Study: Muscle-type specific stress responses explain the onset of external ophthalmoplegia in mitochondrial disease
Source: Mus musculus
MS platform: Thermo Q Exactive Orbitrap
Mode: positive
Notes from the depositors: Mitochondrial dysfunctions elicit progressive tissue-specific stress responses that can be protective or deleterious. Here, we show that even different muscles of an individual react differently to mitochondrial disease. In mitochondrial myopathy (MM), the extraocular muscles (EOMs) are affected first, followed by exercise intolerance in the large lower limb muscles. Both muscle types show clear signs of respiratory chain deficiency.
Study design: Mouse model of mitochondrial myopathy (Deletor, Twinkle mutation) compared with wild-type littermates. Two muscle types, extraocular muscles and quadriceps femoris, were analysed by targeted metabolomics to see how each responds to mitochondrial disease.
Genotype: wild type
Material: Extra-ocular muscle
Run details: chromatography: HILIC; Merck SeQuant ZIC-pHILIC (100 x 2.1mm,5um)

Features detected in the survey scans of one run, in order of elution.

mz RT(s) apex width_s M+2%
448.166 698 3.7e5 19 -
432.220 698 2.7e5 10 -
175.108 698 2.3e5 14 -
97.028 698 2.3e5 10 -
458.080 698 2.1e5 9 -
202.107 698 1.9e5 19 -
430.085 698 1.9e5 8 -
149.023 698 1.8e5 20 -
275.135 698 1.3e5 15 -
214.180 698 1.2e5 14 -
160.097 698 1.2e5 46 -
67.564 698 9.7e4 7 -
119.083 698 9.4e4 50 -
291.119 699 8.9e5 16 -
70.065 699 8.4e5 19 -
204.086 699 6.9e5 13 -
176.096 699 5.4e5 9 -
249.063 699 5.1e5 14 -
284.053 699 4.9e5 13 -
342.070 699 4.2e5 12 -
400.075 699 3.6e5 7 -
273.108 699 2.9e5 26 -
294.129 699 1.7e5 10 -
106.090 699 1.7e5 9 -
324.059 699 1.5e5 9 -
213.094 699 1.4e5 44 -
310.087 699 1.3e5 40 -
130.098 699 1.3e5 12 -
253.111 699 1.2e5 14 -
173.081 699 1.2e5 22 -
282.279 699 1.1e5 60 -
170.117 699 1.1e5 23 -
74.060 701 5.1e5 169 -
176.095 701 4.9e5 10 -
176.093 701 2.7e5 14 -
97.040 701 2.6e5 36 -
152.049 701 2.4e5 13 -
115.087 701 2.3e5 12 -
615.154 701 2.0e5 9 -
150.128 701 1.4e5 20 -
56.013 701 1.3e5 36 -
190.082 701 1.2e5 8 -
100.112 701 1.2e5 27 -
418.155 702 8.7e5 10 25
263.087 702 2.7e5 21 -
172.133 702 1.7e5 78 -
419.315 702 1.3e5 19 -
244.191 702 1.3e5 36 -
215.094 702 1.2e5 15 -
326.116 702 1.1e5 23 -
189.087 702 1.0e5 15 -
308.145 702 1.0e5 6 -
197.154 702 9.8e4 19 -
177.100 703 8.7e5 12 -
113.071 703 5.2e5 13 -
332.156 703 4.5e5 10 -
262.103 703 3.2e5 28 -
438.171 703 3.0e5 13 -
246.156 703 2.4e5 13 -
232.093 703 2.4e5 13 -
158.092 703 1.8e5 8 -
407.205 703 1.8e5 26 -
297.075 703 1.7e5 8 -
273.119 703 1.7e5 14 -
141.066 703 1.3e5 10 -
351.198 703 1.3e5 6 -
487.115 703 9.5e4 6 -
194.085 704 2.1e6 63 -
61.040 704 6.9e5 14 -
260.053 704 5.8e5 11 -
191.066 704 3.7e5 11 -
228.196 704 3.0e5 26 -
133.097 704 2.7e5 15 -
222.112 704 2.3e5 411 -
193.134 704 1.8e5 25 -
200.103 704 1.7e5 20 -
246.037 704 1.7e5 9 -
176.961 704 1.4e5 17 -
184.181 704 1.3e5 222 -
172.170 704 1.2e5 23 -
428.176 704 1.1e5 12 -
158.096 704 1.1e5 20 -
171.005 705 1.4e6 11 -
98.984 705 8.2e5 26 -
188.032 705 4.4e5 11 -
255.064 706 2.6e5 13 -
365.105 706 2.4e5 14 -
450.127 706 2.3e5 14 -
277.139 706 2.0e5 13 -
292.114 706 1.9e5 19 -
212.032 706 1.6e5 14 -
270.100 708 4.8e5 13 -
401.060 708 1.7e5 19 -
306.118 708 1.6e5 17 -
162.112 708 1.5e5 16 -
180.044 708 1.2e5 41 -
185.056 708 1.0e5 13 -
190.071 709 4.4e5 41 -
282.118 709 3.5e5 29 -
223.119 709 3.4e5 12 -
